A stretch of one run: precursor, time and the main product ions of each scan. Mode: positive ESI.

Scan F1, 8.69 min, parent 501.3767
strong (>30%): 501.377
medium (5-30%): 123.041
weak (<5%): 193.082 179.105 295.150 138.065

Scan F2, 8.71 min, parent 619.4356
strong (>30%): 540.005 619.441 477.986
medium (5-30%): 558.019 393.969 475.995 415.970 541.006 168.003 455.985 413.976 287.948 181.084 457.976 143.073 123.040 617.424 395.963

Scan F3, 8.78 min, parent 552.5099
strong (>30%): 212.202 283.275 156.139 398.377 380.365 436.427 454.438 227.213
medium (5-30%): 381.360 552.513 213.206 399.379 284.278 437.430 226.219 455.441 157.141
weak (<5%): 181.081

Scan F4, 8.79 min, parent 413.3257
strong (>30%): 413.325
medium (5-30%): 223.095 209.080 123.114 137.057

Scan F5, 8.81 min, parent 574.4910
strong (>30%): 574.492
weak (<5%): 123.041 255.126 181.079 313.166 335.179 197.081 177.085 235.131 251.120 237.106

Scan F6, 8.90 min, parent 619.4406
strong (>30%): 619.439 540.006
medium (5-30%): 477.992 558.022 393.967 475.995 455.989 617.415 209.081 541.009 413.976 197.078 351.962 559.026 137.060 181.084 305.167 292.921

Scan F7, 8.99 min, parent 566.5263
strong (>30%): 198.186 269.259 426.407 408.395
medium (5-30%): 409.396 427.407 199.189 270.263 212.202 566.529 144.080 141.128
weak (<5%): 410.385 224.205 315.242 286.282 267.122 193.084

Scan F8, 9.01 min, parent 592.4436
strong (>30%): 592.444 589.428
medium (5-30%): 589.512 590.432 590.513 560.412
weak (<5%): 337.214 179.107 338.227 561.424 221.081 267.119 137.057 332.181

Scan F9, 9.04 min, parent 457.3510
strong (>30%): 457.349
medium (5-30%): 267.119 455.239 325.159 193.086
weak (<5%): 209.079 137.054 123.041 165.050 237.110 149.100

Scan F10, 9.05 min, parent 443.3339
strong (>30%): 443.335
medium (5-30%): 441.319 137.058 237.110
weak (<5%): 311.143 177.088 121.061 197.117 135.077 123.042 179.071 233.125 295.149 441.281 287.232

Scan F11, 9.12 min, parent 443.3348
strong (>30%): 443.336
medium (5-30%): 123.042 441.316 237.109
weak (<5%): 193.084 181.083 251.127 137.057 237.147 209.079 197.079 123.083 179.103 441.359

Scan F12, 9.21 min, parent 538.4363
strong (>30%): 144.081 224.200
medium (5-30%): 161.107 315.243 225.205 145.083 298.216 316.244 282.280 223.097 123.041
weak (<5%): 237.108 295.152 181.082 177.089 295.116 226.210 193.084

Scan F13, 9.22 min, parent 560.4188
strong (>30%): 560.419
medium (5-30%): 337.225 338.227
weak (<5%): 209.081 183.066 246.184 197.080 225.076 491.358 105.068 137.054 123.042 543.332 253.140 125.101 195.099 339.228 492.357

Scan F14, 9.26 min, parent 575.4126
strong (>30%): 575.413
medium (5-30%): 573.435 181.087
weak (<5%): 237.111 123.040 329.153 277.140 197.078 337.204 195.098 253.102 179.106 137.056 323.143 265.141 212.200 255.124

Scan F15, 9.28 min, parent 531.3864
strong (>30%): 531.389
medium (5-30%): 529.415 144.082
weak (<5%): 123.042 255.118 137.058 209.078 181.088 197.079 193.089 195.105 403.195 123.083 253.145

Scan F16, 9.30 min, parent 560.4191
strong (>30%): 560.420
weak (<5%): 181.085 557.415 197.081 277.176 123.040 255.122 223.091 209.078 271.119 558.407 283.117 557.283 251.129 236.149 311.185

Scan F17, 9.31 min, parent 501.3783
strong (>30%): 501.379
medium (5-30%): 499.366
weak (<5%): 123.041 109.066 179.106 195.098 165.051 237.117 223.102 307.151 197.080 251.163 498.330 291.194 499.256 238.112 239.089 267.120

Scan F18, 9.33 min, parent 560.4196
strong (>30%): 560.418
weak (<5%): 123.043 557.414 137.058 503.400 558.422 209.075 183.064 431.350 181.085 197.078 137.095 499.372 295.153 427.229 124.087 327.146 471.390

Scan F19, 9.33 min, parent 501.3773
strong (>30%): 501.376
medium (5-30%): 499.361 123.043 137.057 197.082 255.121 237.109
weak (<5%): 121.062 193.082 235.090 223.092

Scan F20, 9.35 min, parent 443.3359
strong (>30%): 443.335
medium (5-30%): 123.042 237.111
weak (<5%): 137.059 181.085 441.344 197.081 179.105 163.076 193.082 239.088 164.083 209.077 441.205 136.087 177.093

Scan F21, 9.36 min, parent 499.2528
strong (>30%): 181.083 123.043 137.057 237.111 209.078 179.069 179.105 499.249 445.364 295.148 497.256 139.076 163.072 193.082 195.096 239.130 122.034 283.113

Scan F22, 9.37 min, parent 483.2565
strong (>30%): 237.110 123.043 181.087 481.263 209.078 183.063 223.096 123.117
medium (5-30%): 481.321 121.062 253.144 325.161 179.066 235.140 265.105 277.144 353.194 184.889

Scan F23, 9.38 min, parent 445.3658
strong (>30%): 443.335 445.365
medium (5-30%): 443.289 123.041
weak (<5%): 283.116 237.111 197.081 443.225 181.085

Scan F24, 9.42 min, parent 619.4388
strong (>30%): 619.440 540.006
medium (5-30%): 477.992 475.991 558.018 123.041 455.984 617.469 415.969 181.086 329.160 197.078 393.967 193.081
weak (<5%): 251.123 123.080 165.090 617.384

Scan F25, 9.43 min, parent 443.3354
strong (>30%): 443.334
weak (<5%): 181.084 237.147 237.110 197.078 177.092 123.042 223.094 121.065 183.065 195.101 239.089

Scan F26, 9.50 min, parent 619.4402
strong (>30%): 619.439 540.007
medium (5-30%): 558.018 477.988 475.993 617.470 123.041 455.987 393.972 351.963
weak (<5%): 415.974 329.162 616.448 123.079 337.162 137.060 283.113 361.277

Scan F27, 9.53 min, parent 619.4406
strong (>30%): 619.439 540.003
medium (5-30%): 558.016 393.972 617.475 455.987 123.042 475.998 193.086 477.989 617.342 413.988 195.101 617.427
weak (<5%): 331.954 197.080 415.971 289.937

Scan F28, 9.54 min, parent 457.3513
strong (>30%): 457.351
medium (5-30%): 137.059 123.042 267.117
weak (<5%): 261.133 197.078 455.354 209.078 212.200 97.062 121.062 181.086 179.105 165.054 213.200 283.108 269.145 223.099

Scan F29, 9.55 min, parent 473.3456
strong (>30%): 473.345
medium (5-30%): 123.043
weak (<5%): 209.079 471.221 251.087 470.360 471.291 471.361 165.090 223.090 105.070

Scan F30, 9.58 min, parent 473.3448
strong (>30%): 473.346
medium (5-30%): 123.041 137.056
weak (<5%): 471.331 269.138 193.083 255.121 311.155 124.046 181.085 209.077

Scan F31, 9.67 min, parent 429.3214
strong (>30%): 429.320
medium (5-30%): 427.229 181.083 209.077
weak (<5%): 123.043 183.065 123.082 223.091 137.093 237.113 426.327 283.118 137.060 155.070 179.107

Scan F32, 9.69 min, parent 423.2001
strong (>30%): 421.218 179.067 123.041 253.139 209.077 181.085 379.319 237.112 277.144 197.080 97.066 165.090 177.091 109.102 161.096 193.083 307.154 365.191

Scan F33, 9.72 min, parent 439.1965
strong (>30%): 123.043 437.216 193.084 251.093 267.123 179.068 237.111 181.082 209.080 251.130 121.061 253.138 137.057 353.194 163.075 311.144 165.054
medium (5-30%): 169.089

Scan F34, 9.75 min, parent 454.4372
strong (>30%): 212.202 209.078 454.439 123.043 193.086
medium (5-30%): 191.070 137.058 283.274 181.078 237.110 179.069 179.104 267.123 109.103 197.080 293.136 137.092 251.124

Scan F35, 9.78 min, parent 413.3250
strong (>30%): 413.323
medium (5-30%): 123.043
weak (<5%): 223.092 182.087 125.023 121.060 183.063 195.099 209.078 181.089 237.110 217.090 197.078 137.058 179.068 239.090 135.080 225.076

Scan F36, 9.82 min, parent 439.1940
strong (>30%): 193.086 123.041 437.217 209.078 179.068 137.057 237.109 267.123 179.101 181.081 177.088 169.046 251.088 207.097 365.157 163.071 221.113 225.071

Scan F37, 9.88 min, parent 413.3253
strong (>30%): 413.325
medium (5-30%): 123.041 209.081 255.122
weak (<5%): 223.095 181.082 137.062 411.193 323.151 195.098 207.099 295.145 125.018 116.071 253.147

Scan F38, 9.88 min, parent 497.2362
strong (>30%): 181.084 494.568 123.042 251.129 193.085 195.098 495.261 209.078 197.080 237.112 137.059 163.075 253.142 253.102
medium (5-30%): 265.103 177.089 251.090 221.113

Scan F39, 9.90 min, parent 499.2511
strong (>30%): 123.042 181.083 137.057 253.106 267.120 295.154 221.117 235.128 237.108 209.078
medium (5-30%): 369.182 255.123 309.164 497.272 251.126 179.067 165.055 193.086

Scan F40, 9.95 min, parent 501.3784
strong (>30%): 501.378
medium (5-30%): 181.081 123.042
weak (<5%): 237.107 183.064 211.097 197.079 195.099 223.093 499.368 209.083 295.151 137.058 295.116 139.076 179.069 221.113 269.140

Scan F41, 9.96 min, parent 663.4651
strong (>30%): 663.467
medium (5-30%): 123.041 235.131
weak (<5%): 193.083 495.269 661.483 209.080 237.104 197.078 239.093 179.106 337.169 357.148 307.149 223.094 255.125 195.061 311.153

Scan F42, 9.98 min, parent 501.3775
strong (>30%): 501.376
medium (5-30%): 123.043 195.100 237.108
weak (<5%): 209.078 197.076 295.159 181.086 165.051 499.375 177.089 255.121 223.096 163.074 499.242 179.071 253.105 309.169

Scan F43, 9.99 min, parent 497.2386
strong (>30%): 123.041 181.084 237.110 137.056 223.095 495.576 193.085 195.100 197.078 235.133 367.179 495.270 494.559 497.238 163.075 209.077 251.089 183.063

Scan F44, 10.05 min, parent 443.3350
strong (>30%): 295.152 311.148 338.342 443.336 367.174 441.210 383.168 425.215 327.143 385.183 247.167 369.189 351.179 323.147 329.158 399.309 381.189 429.319

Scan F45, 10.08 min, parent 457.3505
strong (>30%): 457.351
medium (5-30%): 137.059 123.043
weak (<5%): 183.064 311.147 209.079 165.052 267.120 123.082 455.230 193.084 197.078 255.120 237.111 455.334 295.154 191.069 101.060

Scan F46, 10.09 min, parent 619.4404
strong (>30%): 619.438
medium (5-30%): 540.005
weak (<5%): 617.473 477.986 558.025 181.081 329.161 617.432 177.087 455.989 616.504 281.138 333.163 415.971 179.106 349.156 251.126 351.960

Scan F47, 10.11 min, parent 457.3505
strong (>30%): 457.351
medium (5-30%): 123.042 181.084
weak (<5%): 121.060 267.121 165.051 197.081 209.080 137.059 221.117 251.088 295.155 163.073 243.083 183.064 253.103 211.096 269.135

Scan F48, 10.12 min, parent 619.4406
strong (>30%): 619.438
medium (5-30%): 540.012 477.994
weak (<5%): 123.043 617.474 617.430 558.015 475.991 181.082 195.101 237.110 209.079 197.080 413.970 223.097 196.103 311.152 193.086

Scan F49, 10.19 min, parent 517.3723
strong (>30%): 517.373
medium (5-30%): 515.446 123.041 515.375
weak (<5%): 181.084 255.119 137.058 197.079 179.073 165.052 293.137 461.316 165.090 221.110 124.046 431.323 383.207 268.126

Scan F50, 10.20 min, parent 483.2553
strong (>30%): 123.041 237.108 181.082 177.091 235.130 481.257 251.123 295.157 293.139 291.157 179.067 209.075 223.094 309.173 255.124 195.104
medium (5-30%): 221.120 253.106

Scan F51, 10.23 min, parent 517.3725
strong (>30%): 517.372
medium (5-30%): 515.445 123.043
weak (<5%): 137.057 197.078 515.367 181.087 193.089 179.071 255.121 460.420 239.126 138.066 209.081 237.106 459.418 255.155 265.098

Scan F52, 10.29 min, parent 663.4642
strong (>30%): 663.465
medium (5-30%): 661.441
weak (<5%): 661.547 660.522 193.082 123.043 137.057 495.263 235.131 195.096 267.120 279.122 587.501 255.118 253.102 335.219 211.098 237.109

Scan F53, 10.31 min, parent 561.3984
strong (>30%): 561.397
medium (5-30%): 559.472 559.432 559.381
weak (<5%): 123.042 558.486 209.078 559.273 137.057 311.152 559.243 124.050 249.146 177.091 295.157 209.112 265.138 255.118

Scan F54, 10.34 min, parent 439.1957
strong (>30%): 437.238 123.042 267.125 137.057 237.111 193.085 209.078 179.069 181.086 121.062 239.091 251.089 253.106 311.148 351.177 309.131 323.144 283.113

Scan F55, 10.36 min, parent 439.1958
strong (>30%): 123.043 209.079 237.109 193.085 181.082 177.088 437.227 251.125 235.132 267.122 121.062 195.101 439.198
medium (5-30%): 251.090 179.066 165.089 221.117 309.132

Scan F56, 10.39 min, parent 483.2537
strong (>30%): 123.041 237.107 235.131 481.247 137.059 221.111 295.147 209.082 277.142 181.084 351.178 177.094 179.071 207.100 409.218 191.067 193.085 483.257

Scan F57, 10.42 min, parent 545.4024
strong (>30%): 545.403
weak (<5%): 123.042 543.399 197.080 181.083 195.099 543.483 165.053 221.118 255.115 209.079 151.072 543.348 163.077 543.273 542.413 251.127 271.117

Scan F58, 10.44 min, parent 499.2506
strong (>30%): 123.041 237.109 181.084 195.101 137.058 255.121
medium (5-30%): 497.265 121.061 209.078 197.080 179.068 179.104 251.125 177.089 497.403 253.141 139.075 253.109

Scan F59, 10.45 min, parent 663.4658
strong (>30%): 663.465
medium (5-30%): 123.041 197.080
weak (<5%): 661.436 137.056 661.536 237.110 209.080 495.267 295.153 181.083 661.393 365.159 255.121 179.065 660.549 210.085 163.075

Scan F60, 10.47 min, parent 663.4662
strong (>30%): 663.465
medium (5-30%): 123.044 661.445
weak (<5%): 193.085 209.080 237.111 661.380 195.100 329.155 197.080 239.120 253.104 181.087 601.516 403.199 255.122 179.069 660.536

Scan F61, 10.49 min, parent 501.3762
strong (>30%): 501.376
medium (5-30%): 123.040
weak (<5%): 181.083 209.078 197.080 137.057 499.359 237.106 499.255 253.138 312.154 195.102 255.153 179.071 255.123 367.176 311.155 165.088

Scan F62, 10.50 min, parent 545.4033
strong (>30%): 545.402
medium (5-30%): 209.080
weak (<5%): 123.042 543.408 181.084 543.323 137.058 193.084 269.145 543.480 329.155 295.136 197.081 543.236 271.113 489.294

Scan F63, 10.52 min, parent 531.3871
strong (>30%): 531.387 529.460
weak (<5%): 209.079 123.043 529.375 137.058 197.078 237.113 529.296 267.119 255.124 529.235 221.118 235.129 179.105

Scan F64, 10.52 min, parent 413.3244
strong (>30%): 413.324
medium (5-30%): 209.078 123.043 223.095
weak (<5%): 193.086 181.086 195.102 179.070 411.204 255.124 267.116 183.061 283.116 137.060 271.115 281.093 235.099

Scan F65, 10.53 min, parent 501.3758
strong (>30%): 501.376
medium (5-30%): 123.043
weak (<5%): 181.085 197.076 499.361 179.102 251.122 137.059 293.174 193.083 237.106 277.148 177.093 499.257 121.063 295.154 255.124 289.143

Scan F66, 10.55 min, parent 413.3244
strong (>30%): 413.324
medium (5-30%): 223.094
weak (<5%): 123.044 411.240 137.057 411.311 209.076 121.062 197.074 179.065 411.196 255.118 191.070 185.116 237.107 193.083 265.148 353.161

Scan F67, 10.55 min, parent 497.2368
strong (>30%): 123.042 495.254 195.098 137.058 223.094 179.067 181.084 209.079 251.090 497.233 177.089 251.124 295.150 163.072 237.112 235.095 253.105 309.170

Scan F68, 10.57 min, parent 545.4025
strong (>30%): 545.401
weak (<5%): 123.042 193.086 543.436 237.108 181.084 311.145 209.077 267.121 543.308 137.058 179.065 191.028 223.092 542.409 383.171 235.093 155.066

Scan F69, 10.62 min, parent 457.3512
strong (>30%): 457.350
medium (5-30%): 123.042 137.057
weak (<5%): 209.077 193.084 197.081 183.063 181.083 455.225 455.339 223.098 323.149 179.067 255.121 269.135 267.126 267.155 153.054

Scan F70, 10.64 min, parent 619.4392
strong (>30%): 619.440
weak (<5%): 539.997 617.418 558.014 617.349 617.472 616.522 559.355 193.081 477.995 137.060 223.095 209.079 393.970 617.317 123.041 197.078 329.158

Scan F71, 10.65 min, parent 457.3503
strong (>30%): 457.350
medium (5-30%): 123.041
weak (<5%): 193.086 181.082 197.077 137.057 183.063 209.082 223.093 121.063 225.074 179.067 237.146 261.132 267.123 325.162 268.124 165.050

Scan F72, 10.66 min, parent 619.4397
strong (>30%): 619.440
weak (<5%): 617.415 540.011 237.113 123.041 137.058 616.530 617.372 181.081 558.016 209.079 197.078 477.996 311.149 329.158 539.975 255.120 309.134

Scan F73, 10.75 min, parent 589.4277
strong (>30%): 589.428
medium (5-30%): 587.496 123.041
weak (<5%): 587.417 197.079 209.078 329.158 211.095 181.085 586.449 193.082 235.134 587.351 165.056 587.310 137.058 307.151 357.155

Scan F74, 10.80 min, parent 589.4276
strong (>30%): 589.428
medium (5-30%): 197.079 587.410
weak (<5%): 587.481 587.340 269.144 123.043 255.118 329.160 295.152 193.083 223.095 297.128 179.070 249.112 586.512 325.167 121.061

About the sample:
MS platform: maXis
Study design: Crude synthetic mixtures of N-acyl amides, made with fatty acids of different chain lengths and unsaturation, were analysed by LC-MS/MS. The spectra serve as reference standards for reverse metabolomics searches of public datasets. There is no biological comparison.
Sample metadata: run type: standard; method: LC-MS/MS positive mode, maXis Q-ToF; material: synthetic N-acyl amide mixture from C10:0 fatty acid
Title: Synthetic mixtures of acyl amides
